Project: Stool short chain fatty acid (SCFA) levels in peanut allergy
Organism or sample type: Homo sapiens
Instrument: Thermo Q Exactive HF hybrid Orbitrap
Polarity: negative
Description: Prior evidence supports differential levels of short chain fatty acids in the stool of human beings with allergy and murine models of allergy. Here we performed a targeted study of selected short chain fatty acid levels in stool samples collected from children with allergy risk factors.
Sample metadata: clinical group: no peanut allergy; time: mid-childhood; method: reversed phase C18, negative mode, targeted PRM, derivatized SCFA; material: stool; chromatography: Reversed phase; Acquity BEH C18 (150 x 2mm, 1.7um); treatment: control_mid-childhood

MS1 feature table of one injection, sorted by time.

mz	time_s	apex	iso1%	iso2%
172.8674	394	5.9e3	-	-
189.0529	394	5.2e3	-	-
163.0394	394	5.0e3	-	-
423.8438	394	4.6e3	-	-
272.9446	394	5.8e3	-	-
416.8476	394	5.5e3	-	-
166.0138	394	5.4e3	-	-
237.8977	394	5.0e3	-	-
237.9078	394	4.6e3	-	-
169.0864	395	5.2e3	-	-
193.9319	395	5.4e3	-	-
242.8752	395	7.0e3	-	-
179.9807	395	4.7e3	-	-
240.9248	395	4.7e3	-	-
199.8991	395	8.3e3	-	-
196.9466	396	9.6e3	-	-
199.0973	396	4.7e3	-	-
481.8775	396	6.1e3	-	-
280.9387	396	5.2e3	-	-
238.0834	397	1.3e4	-	-
275.1143	397	4.7e3	-	-
337.1160	397	1.5e4	-	-
276.0630	397	1.4e4	-	-
277.9146	397	1.3e4	-	-
199.8992	397	1.1e4	-	-
300.9197	397	5.8e3	-	-
296.8827	397	4.9e3	-	-
323.9387	397	5.2e3	-	-
158.0145	397	4.6e3	-	-
182.9211	397	1.9e4	-	-
277.0674	397	9.7e3	-	-
315.8643	397	5.4e3	-	-
271.9023	397	5.0e3	-	-
316.0944	398	1.4e4	-	-
362.1003	398	1.3e4	-	-
280.0944	398	8.5e3	-	-
296.8907	398	7.5e3	-	-
288.9150	398	5.8e3	-	-
259.9197	398	5.5e3	-	-
187.8732	398	4.9e3	-	-
284.9550	398	4.8e3	-	-
174.9138	398	2.5e4	-	-
196.9216	398	8.7e3	-	-
283.9297	398	6.0e3	-	-
183.9127	398	5.0e3	-	-
174.9981	398	1.3e4	-	-
235.9928	398	7.1e3	-	-
267.8484	398	7.1e3	-	-
181.0173	398	6.9e3	-	-
284.9324	398	5.8e3	-	-
441.8935	398	5.1e3	-	-
210.9300	398	5.0e3	-	-
167.0707	399	5.4e3	-	-
453.9273	399	4.9e3	-	-
309.9639	399	1.9e4	-	-
377.8582	399	5.9e3	-	-
180.9291	399	1.3e4	-	-
255.0110	399	5.7e3	-	-
377.9516	399	5.6e3	-	-
292.8709	399	4.8e3	-	-
211.0462	399	9.7e3	-	-
266.1151	399	7.0e3	-	-
366.8881	400	6.9e3	-	-
271.0506	400	6.7e3	-	-
355.8559	400	6.2e3	-	-
199.8988	400	7.8e3	-	-
421.8429	400	5.2e3	-	-
189.0165	400	5.3e3	-	-
160.9148	400	4.9e3	-	-
400.9100	401	8.3e3	-	-
239.1231	401	5.7e3	-	-
156.9151	401	4.9e3	-	-
402.1176	401	1.3e4	-	-
296.0893	401	9.2e3	-	-
234.9343	401	6.6e3	-	-
154.9276	401	5.1e3	-	-
492.8067	401	4.6e3	-	-
234.0522	402	2.0e4	-	-
448.2198	402	1.8e4	-	-
261.8928	402	6.0e3	-	-
231.9556	402	5.3e3	-	-
182.9213	402	1.8e4	-	-
421.2008	402	8.4e3	-	-
187.8885	402	5.6e3	-	-
171.9405	402	4.7e3	-	-
273.9189	403	1.1e4	-	-
219.9500	403	5.1e3	-	-
235.9626	403	4.6e3	-	-
193.9264	403	5.1e3	-	-
238.0470	403	1.0e4	-	-
220.9128	403	5.8e3	-	-
369.9225	403	5.0e3	-	-
215.0097	404	2.6e4	-	-
199.8992	404	1.0e4	-	-
172.8674	404	5.4e3	-	-
169.0864	404	4.9e3	-	-
427.1526	404	5.0e3	-	-
442.1299	404	4.8e3	-	-
267.8872	404	7.0e3	-	-
237.9562	404	5.2e3	-	-
249.9193	404	8.5e3	-	-
244.8883	404	5.1e3	-	-
199.8992	405	1.0e4	-	-
276.9226	405	5.7e3	-	-
188.1005	405	1.4e4	-	-
216.9371	405	5.2e3	-	-
457.8801	405	4.6e3	-	-
355.1266	405	1.5e4	-	-
189.0529	405	5.2e3	-	-
434.8738	405	5.1e3	-	-
298.8878	405	4.7e3	-	-
287.9132	405	4.6e3	-	-
199.8989	406	8.9e3	-	-
384.8631	406	4.6e3	-	-
198.9223	406	5.2e3	-	-
292.8708	406	4.6e3	-	-
182.9212	406	1.5e4	-	-
295.8822	406	4.9e3	-	-
319.1053	406	1.3e4	-	-
363.8894	406	5.0e3	-	-
360.1210	407	1.1e4	-	-
345.8648	407	5.1e3	-	-
453.9272	407	4.6e3	-	-
335.1004	407	1.0e4	-	-
166.0139	407	6.7e3	-	-
406.1261	407	5.6e3	-	-
288.9150	407	5.5e3	-	-
199.9210	407	5.1e3	-	-
324.9086	407	4.7e3	-	-
237.9077	407	5.0e3	-	-
241.8923	407	5.0e3	-	-
487.1707	408	6.4e3	-	-
365.1110	408	5.0e3	-	-
163.0394	408	4.9e3	-	-
182.9210	408	1.7e4	-	-
385.9397	408	9.1e3	-	-
267.8484	408	4.6e3	-	-
174.9134	408	2.0e4	-	-
235.8602	408	1.1e4	-	-
199.8992	408	9.9e3	-	-
348.9539	408	8.7e3	-	-
214.9484	408	5.9e3	-	-
315.0589	409	1.5e4	-	-
163.8968	409	7.4e3	-	-
325.1849	409	6.5e3	-	-
350.9515	409	5.7e3	-	-
155.8734	409	5.4e3	-	-
180.8125	409	7.6e3	-	-
193.9263	409	5.6e3	-	-
384.8757	409	5.4e3	-	-
442.8948	410	1.4e4	-	-
235.8635	410	9.1e3	-	-
228.9942	410	6.0e3	-	-
165.0299	410	1.2e4	-	-
320.0506	410	1.1e4	-	-
292.8708	410	4.8e3	-	-
158.8923	410	4.6e3	-	-
199.8992	410	1.0e4	-	-
288.0399	410	7.3e3	-	-
231.9557	410	5.7e3	-	-
341.9062	410	4.7e3	-	-
182.9214	411	1.4e4	-	-
235.9909	411	1.3e4	-	-
352.9199	411	9.3e3	-	-
242.8750	411	7.4e3	-	-
334.1416	411	7.2e3	-	-
188.8872	411	6.1e3	-	-
174.8867	411	7.6e3	-	-
339.9124	412	9.4e3	-	-
207.9761	412	7.1e3	-	-
469.9138	412	7.6e3	-	-
402.0386	412	1.7e4	-	-
401.9262	412	1.4e4	-	-
339.9665	413	1.8e4	-	-
181.9170	413	1.3e4	-	-
352.1315	413	1.2e4	-	-
313.9907	413	2.0e4	-	-
277.0972	413	2.0e4	-	-
288.9537	413	1.8e4	-	-
169.0914	414	2.6e4	-	-
424.0196	414	2.5e4	-	-
359.0355	414	2.4e4	-	-
349.0796	414	2.0e4	-	-
484.1237	414	1.4e4	-	-
289.1205	414	2.5e4	-	-
408.0097	414	2.3e4	-	-
415.9861	414	2.3e4	-	-
354.0330	414	2.1e4	-	-
320.0240	414	1.9e4	-	-
356.0319	414	2.5e4	-	-
297.1369	414	2.4e4	-	-
317.1519	414	2.2e4	-	-
349.9953	414	2.1e4	-	-
258.1037	414	2.1e4	-	-
197.1089	414	2.0e4	-	-
487.9855	414	1.8e4	-	-
195.0934	414	1.7e4	-	-
181.0158	414	1.3e4	-	-
292.9872	415	2.1e4	-	-
403.8793	415	1.9e4	-	-
178.0254	415	1.2e4	-	-
252.0751	415	2.6e4	-	-
379.9227	415	2.6e4	-	-
460.1587	415	1.5e4	-	-
405.8771	415	1.1e4	-	-
275.0940	416	2.7e4	-	-
279.9550	416	1.3e4	-	-
232.9319	416	1.9e4	-	-
383.0173	416	1.4e4	-	-
155.0306	416	1.3e4	-	-
385.9397	416	1.1e4	-	-
154.9180	416	1.7e4	-	-
191.9286	416	1.1e4	-	-
180.8125	416	1.0e4	-	-
165.0663	417	1.9e4	-	-
436.8778	417	1.7e4	-	-
488.8952	417	1.7e4	-	-
316.8878	417	1.5e4	-	-
166.9258	417	8.4e3	-	-
218.3209	417	1.7e4	-	-
223.7291	417	1.7e4	-	-
287.9993	417	1.5e4	-	-
224.9213	417	1.5e4	-	-
245.0468	417	1.4e4	-	-
221.9027	417	1.1e4	-	-
159.1019	417	7.6e3	-	-
442.8947	417	2.1e4	-	-
453.1305	417	2.0e4	-	-
252.9969	417	1.5e4	-	-
246.9653	417	1.5e4	-	-
312.9357	417	1.1e4	-	-
188.1005	417	1.0e4	-	-
197.9227	417	1.0e4	-	-
291.8841	417	2.0e4	-	-
298.1048	417	2.0e4	-	-
162.0190	417	1.4e4	-	-
332.9227	417	1.3e4	-	-
308.9592	417	1.2e4	-	-
201.9321	417	9.4e3	-	-
174.9143	418	2.7e4	-	-
305.9717	418	1.9e4	-	-
235.8616	418	1.5e4	-	-
244.9397	418	1.2e4	-	-
369.8613	418	1.1e4	-	-
245.1606	418	9.6e3	-	-
332.9382	418	9.0e3	-	-
172.9292	418	7.3e3	-	-
240.9110	418	1.8e4	-	-
180.9294	418	1.5e4	-	-
342.9669	418	1.4e4	-	-
248.8872	418	1.3e4	-	-
182.9209	418	1.2e4	-	-
191.9314	418	1.2e4	-	-
328.8949	418	1.0e4	-	-
307.9695	418	1.0e4	-	-
203.2183	418	9.9e3	-	-
339.9101	418	7.2e3	-	-
392.8704	418	6.6e3	-	-
180.9887	418	5.5e3	-	-
215.0096	418	2.4e4	-	-
318.9526	418	8.7e3	-	-
248.8910	418	6.3e3	-	-
337.8896	418	1.3e4	-	-
154.0138	418	6.6e3	-	-
184.9181	418	5.8e3	-	-
199.0021	419	7.4e3	-	-
181.9371	419	7.1e3	-	-
280.9386	419	6.2e3	-	-
298.8878	419	4.7e3	-	-
294.8855	419	1.3e4	-	-
376.9045	419	9.1e3	-	-
155.0455	419	5.3e3	-	-
369.9223	419	4.9e3	-	-
286.9702	419	1.6e4	-	-
294.9857	419	1.4e4	-	-
239.0149	419	8.0e3	-	-
458.8626	419	7.8e3	-	-
193.0502	419	7.7e3	-	-
237.9246	419	7.6e3	-	-
232.9981	419	7.0e3	-	-
475.8604	419	6.3e3	-	-
355.8938	419	5.4e3	-	-
166.9261	420	1.4e4	-	-
199.8992	420	1.0e4	-	-
232.9446	420	9.9e3	-	-
181.0170	420	9.8e3	-	-
188.9072	420	8.6e3	-	-
227.9668	420	6.7e3	-	-
193.9318	420	6.3e3	-	-
178.9936	420	5.4e3	-	-
224.8829	420	4.9e3	-	-
241.8826	420	2.0e4	-	-
248.9190	420	1.7e4	-	-
369.9061	420	1.3e4	-	-
411.8943	420	1.1e4	-	-
196.9465	420	1.1e4	-	-
163.0394	420	6.3e3	-	-
443.8317	420	5.9e3	-	-
166.9073	420	1.0e4	-	-
342.9481	420	8.7e3	-	-
170.8703	420	6.8e3	-	-
168.9233	420	6.7e3	-	-
343.8941	420	5.7e3	-	-
332.9326	420	4.8e3	-	-
200.9329	421	1.3e4	-	-
183.9126	421	4.7e3	-	-
329.8390	421	4.6e3	-	-
213.0556	421	1.4e4	-	-
339.9101	421	7.1e3	-	-
194.9664	421	6.1e3	-	-
267.8483	421	6.0e3	-	-
318.8753	421	5.3e3	-	-
174.9972	421	2.4e4	-	-
247.9627	421	6.8e3	-	-
243.0109	421	6.3e3	-	-
168.9196	421	5.3e3	-	-
196.9435	421	4.8e3	-	-
165.9300	421	4.8e3	-	-
172.8674	421	4.8e3	-	-
182.9214	422	1.6e4	-	-
235.9906	422	1.2e4	-	-
216.9665	422	6.9e3	-	-
207.9842	422	5.6e3	-	-
290.9495	422	4.7e3	-	-
489.8302	422	6.1e3	-	-
189.0529	422	5.9e3	-	-
180.8129	422	5.7e3	-	-
237.9077	422	5.6e3	-	-
390.8926	422	4.7e3	-	-
215.0097	422	2.4e4	-	-
335.1004	422	1.3e4	-	-
209.9188	422	6.9e3	-	-
441.8933	422	4.8e3	-	-
235.9625	422	4.8e3	-	-
168.0297	422	4.7e3	-	-
174.9960	423	2.1e4	-	-
242.8765	423	6.8e3	-	-
443.8318	423	6.2e3	-	-
482.8781	423	4.9e3	-	-
199.8991	423	9.4e3	-	-
157.0863	423	7.2e3	-	-
290.8739	423	5.9e3	-	-
237.8976	423	5.6e3	-	-
420.0994	423	7.1e3	-	-
237.9562	423	5.2e3	-	-
182.8961	424	9.6e3	-	-
295.9057	424	4.6e3	-	-
296.1447	424	2.2e4	-	-
324.8827	424	1.1e4	-	-
296.0891	424	8.7e3	-	-
235.8621	424	1.2e4	-	-
214.8919	424	1.1e4	-	-
422.9456	424	5.0e3	-	-
442.1489	425	7.7e3	-	-
359.1408	425	6.3e3	-	-
363.8701	425	9.3e3	-	-
324.8593	425	7.4e3	-	-
343.8941	425	6.4e3	-	-
348.8597	425	5.1e3	-	-
284.9324	425	5.0e3	-	-
224.8830	425	4.7e3	-	-
194.9664	425	4.7e3	-	-
248.8915	425	4.6e3	-	-
240.9030	425	4.6e3	-	-
241.0391	425	7.4e3	-	-
226.9275	425	6.6e3	-	-
290.9495	425	5.9e3	-	-
354.8963	425	4.9e3	-	-
345.8647	425	4.6e3	-	-
460.8578	426	4.8e3	-	-
287.0448	426	1.5e4	-	-
293.1261	426	2.1e4	-	-
402.8994	426	6.4e3	-	-
223.0283	426	5.8e3	-	-
363.8764	426	5.1e3	-	-
267.8872	426	5.0e3	-	-
366.8880	427	6.8e3	-	-
444.8918	427	4.9e3	-	-
158.0145	427	4.6e3	-	-
396.8826	427	5.6e3	-	-
255.9511	427	1.4e4	-	-
181.0167	427	9.5e3	-	-
180.8125	427	6.3e3	-	-
214.9485	428	5.2e3	-	-
183.9127	428	4.9e3	-	-
174.9152	428	2.1e4	-	-
182.9212	428	1.4e4	-	-
303.9324	428	5.5e3	-	-
380.9234	428	5.3e3	-	-
250.8843	428	4.6e3	-	-
174.9973	428	2.3e4	-	-
416.8476	428	5.2e3	-	-
345.8648	429	5.3e3	-	-
241.8922	429	4.7e3	-	-
227.0925	429	1.7e4	-	-
356.9246	429	5.5e3	-	-
156.9869	429	4.7e3	-	-
199.8990	429	9.9e3	-	-
339.9107	429	8.8e3	-	-
237.9077	429	6.3e3	-	-
